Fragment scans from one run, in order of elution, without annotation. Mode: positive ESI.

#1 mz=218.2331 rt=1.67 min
80.9621,0.57
123.0804,0.82
141.0952,0.90
182.8458,0.96
183.1015,0.71
199.9422,0.86
208.1333,0.90
211.0455,0.29
216.1230,0.75
216.1582,1.00

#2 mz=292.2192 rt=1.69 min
114.9861,0.39
120.0790,0.74
123.0428,0.53
124.0456,0.38
139.0365,0.91
140.0417,0.60
160.1313,1.00
165.0467,0.60
184.8179,0.43
289.8456,0.40

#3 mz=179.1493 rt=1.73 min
110.9531,0.42
121.9746,0.45
123.1179,0.35
132.0140,0.65
139.9652,1.00
141.9568,0.35
160.9956,0.43
162.9760,0.46
163.0878,0.42
166.0488,0.40

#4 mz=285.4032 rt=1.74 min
131.0077,0.40
148.9906,0.45
223.0932,1.00
225.1043,0.57
225.2118,0.50
227.1990,0.47
248.2400,0.41
265.2476,0.43
283.1451,0.89
283.1869,0.40

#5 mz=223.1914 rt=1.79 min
111.0751,0.78
132.9741,0.85
146.9965,0.70
148.1059,0.74
161.9444,0.33
176.0732,0.91
205.0251,0.70
221.0838,1.00

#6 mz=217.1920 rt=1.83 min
141.0650,0.51
147.0690,0.55
154.9989,0.41
165.0895,0.62
176.9300,0.51
183.0968,1.00
197.0358,0.57
202.1153,0.51
215.1305,0.15

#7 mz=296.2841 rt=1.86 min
120.0819,0.92
129.0683,0.38
137.1319,0.31
169.1175,0.29
185.9430,0.26
187.0871,0.26
189.9778,0.29
235.0834,0.33
257.2439,1.00
278.1003,0.44

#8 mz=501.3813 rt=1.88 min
131.9348,0.84
189.9725,0.80
257.1421,0.89
293.0268,0.69
311.0419,1.00
343.1110,0.64
355.2021,0.69
379.9037,0.67
425.8518,0.58
431.1778,0.60

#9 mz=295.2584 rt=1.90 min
111.8694,0.32
120.0803,0.67
130.0490,0.54
136.0762,0.40
159.8674,0.32
160.1327,0.99
166.0840,1.00
203.0076,0.35
257.2508,0.52
293.2427,0.63

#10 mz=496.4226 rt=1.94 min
117.0442,0.98
132.0125,1.00
136.0507,0.91
151.0484,0.68
154.0640,0.72
253.0803,0.72
283.0411,0.72
295.1117,0.68
311.1437,0.65
404.9349,0.74

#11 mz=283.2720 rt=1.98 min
125.0582,0.54
157.0023,0.64
168.2108,0.48
181.1584,0.57
192.9766,0.63
193.0816,0.52
204.9830,0.54
221.0905,0.61
223.0924,1.00
256.0585,0.57

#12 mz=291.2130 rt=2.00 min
123.0447,1.00
139.0422,0.56
140.0413,0.54
145.1045,0.45
160.1355,0.48
165.0518,0.74
171.1398,0.40
181.0460,0.38
207.0623,0.40
213.1423,0.42

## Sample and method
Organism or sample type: Homo sapiens
Mass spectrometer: maXis
Preparation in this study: Moist swabs (50% ethanol), extracted in ethanol-water (1:1); reverse-phase C18 LC, ESI positive, Bruker maXis Impact MS/MS.
Study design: Skin swabs from many body sites of two healthy volunteers were analysed by LC-MS/MS to map the molecular composition of the skin surface in 3D. Beauty products used by the subjects and blanks are also included.
Material: skin swab
Clinical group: healthy
Extract: ethanol-water (1:1)
Method: electrospray ionization (positive), C18 reverse phase, maXis Impact
Dataset: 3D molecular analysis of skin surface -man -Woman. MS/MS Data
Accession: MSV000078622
